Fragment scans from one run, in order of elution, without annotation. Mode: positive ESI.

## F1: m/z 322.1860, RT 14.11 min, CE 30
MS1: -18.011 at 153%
(78.379,852);
(128.915,963);
(136.858,999);
(246.890,979)

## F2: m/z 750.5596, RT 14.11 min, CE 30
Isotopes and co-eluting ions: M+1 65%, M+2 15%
(88.112,999);
(89.115,13);
(146.982,30);
(626.523,13)

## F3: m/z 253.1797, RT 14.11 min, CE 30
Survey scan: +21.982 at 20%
(72.579,999);
(90.822,964);
(101.301,902);
(190.806,939)

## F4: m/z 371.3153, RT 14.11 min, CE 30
(83.611,876);
(129.054,999);
(151.775,660);
(198.349,695)

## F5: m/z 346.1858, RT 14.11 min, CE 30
(50.608,893);
(70.245,907);
(88.111,746);
(131.674,815);
(340.673,999);
(344.526,814)

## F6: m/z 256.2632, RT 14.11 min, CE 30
(93.128,210);
(113.860,200);
(192.100,259);
(194.010,262);
(256.262,999)

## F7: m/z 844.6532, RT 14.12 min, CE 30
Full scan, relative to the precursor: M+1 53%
(125.000,10);
(184.073,999);
(185.077,13);
(786.600,89)

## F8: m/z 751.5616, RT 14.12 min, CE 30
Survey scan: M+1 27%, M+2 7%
(88.112,999);
(89.115,92)

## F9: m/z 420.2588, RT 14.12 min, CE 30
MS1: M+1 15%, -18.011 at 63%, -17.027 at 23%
(51.925,853);
(184.006,834);
(228.058,901);
(379.837,999)

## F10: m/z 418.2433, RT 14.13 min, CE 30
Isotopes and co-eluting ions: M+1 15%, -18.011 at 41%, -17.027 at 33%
(65.481,599);
(75.667,440);
(88.112,999);
(110.102,452);
(110.645,450);
(116.623,610);
(124.890,449);
(408.592,487)

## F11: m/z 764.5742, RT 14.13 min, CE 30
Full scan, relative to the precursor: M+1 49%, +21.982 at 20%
(102.128,999)

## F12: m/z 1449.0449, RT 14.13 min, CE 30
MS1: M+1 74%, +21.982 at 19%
(178.841,53);
(184.073,999);
(185.078,70);
(1317.910,58)

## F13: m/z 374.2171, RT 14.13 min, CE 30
(71.098,443);
(76.090,407);
(88.112,999);
(166.026,386);
(302.357,427);
(330.840,373)

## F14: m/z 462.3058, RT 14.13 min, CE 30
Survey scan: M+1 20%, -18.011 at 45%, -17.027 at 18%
(59.744,607);
(62.124,663);
(65.530,584);
(65.736,602);
(88.112,999);
(104.505,666);
(107.256,675);
(108.675,670);
(120.371,525);
(121.816,594);
(250.698,624);
(361.298,618)

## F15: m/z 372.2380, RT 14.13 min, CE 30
(58.965,724);
(88.112,999);
(177.128,603);
(203.951,609)

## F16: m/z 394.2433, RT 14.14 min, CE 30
(52.002,986);
(84.888,788);
(195.124,999);
(198.087,735)

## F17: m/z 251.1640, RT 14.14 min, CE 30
(52.504,999);
(102.498,991)

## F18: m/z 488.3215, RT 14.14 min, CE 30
(73.499,632);
(88.112,999);
(101.463,872);
(111.615,638);
(137.651,691);
(150.928,593);
(160.412,712)

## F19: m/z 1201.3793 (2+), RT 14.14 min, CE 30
(188.737,317);
(625.516,746);
(749.511,603);
(750.516,502);
(808.583,999);
(809.592,957);
(1341.530,354)

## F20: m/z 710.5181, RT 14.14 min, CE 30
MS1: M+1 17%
(103.905,15);
(239.862,16);
(384.146,24);
(439.204,70);
(440.207,190);
(441.208,93);
(495.265,287);
(496.175,23);
(496.201,17);
(496.269,923);
(497.273,784);
(551.329,172);
(552.332,825);
(552.442,34);
(553.249,11);
(553.335,999);
(554.339,49);
(607.393,56);
(608.394,515);
(609.397,875);
(610.397,35);
(664.456,121);
(665.461,491);
(666.469,18)

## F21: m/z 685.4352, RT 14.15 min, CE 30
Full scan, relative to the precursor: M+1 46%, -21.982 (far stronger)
(76.160,57);
(685.435,999)

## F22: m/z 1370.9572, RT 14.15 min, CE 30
(439.203,61);
(495.266,533);
(496.267,42);
(551.328,799);
(552.334,68);
(607.287,15);
(607.391,999);
(608.395,93);
(663.453,899);
(664.458,87);
(708.512,25)

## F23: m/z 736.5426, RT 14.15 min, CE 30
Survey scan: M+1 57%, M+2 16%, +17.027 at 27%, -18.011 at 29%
(87.977,317);
(309.745,314);
(495.267,999);
(551.328,651);
(607.390,578)

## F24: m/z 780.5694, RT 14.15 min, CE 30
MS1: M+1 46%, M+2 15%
(86.096,29);
(118.122,999);
(119.126,13);
(120.966,14);
(192.003,59)

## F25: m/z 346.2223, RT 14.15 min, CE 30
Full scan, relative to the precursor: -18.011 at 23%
(64.992,707);
(87.030,739);
(221.905,791);
(293.085,999);
(321.342,799)

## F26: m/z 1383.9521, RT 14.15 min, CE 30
(293.798,782);
(334.298,700);
(363.028,707);
(452.675,858);
(933.710,999)

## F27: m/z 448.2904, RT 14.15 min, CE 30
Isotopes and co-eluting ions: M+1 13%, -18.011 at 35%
(51.866,507);
(62.155,429);
(63.120,469);
(88.112,999);
(178.463,516);
(204.673,517)

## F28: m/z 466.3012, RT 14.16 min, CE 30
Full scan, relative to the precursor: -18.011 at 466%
(52.889,920);
(65.402,809);
(103.561,857);
(188.981,999)

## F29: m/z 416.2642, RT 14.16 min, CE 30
(52.270,999);
(67.479,774);
(67.740,943);
(78.671,893);
(88.112,903);
(145.295,912);
(165.346,949);
(242.497,864);
(340.391,840)

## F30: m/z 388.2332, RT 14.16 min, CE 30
(59.349,449);
(68.105,456);
(69.615,436);
(81.392,487);
(88.112,999);
(135.184,423);
(198.991,467);
(245.827,521)

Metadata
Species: Caenorhabditis elegans
Mass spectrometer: Thermo Orbitrap ID-X Tribrid
This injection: method: positive mode lipidomics, C18; genotype: osm-8(dr170) mutant; time: day 1 adult; material: whole worms (day 1 adults); medium: NGM plates with OP50, 51 mM NaCl; chromatography: Reversed phase; Thermo Accucore Vanquish C18+ UHPLC (100 x 2.1mm, 1.5um)
Project: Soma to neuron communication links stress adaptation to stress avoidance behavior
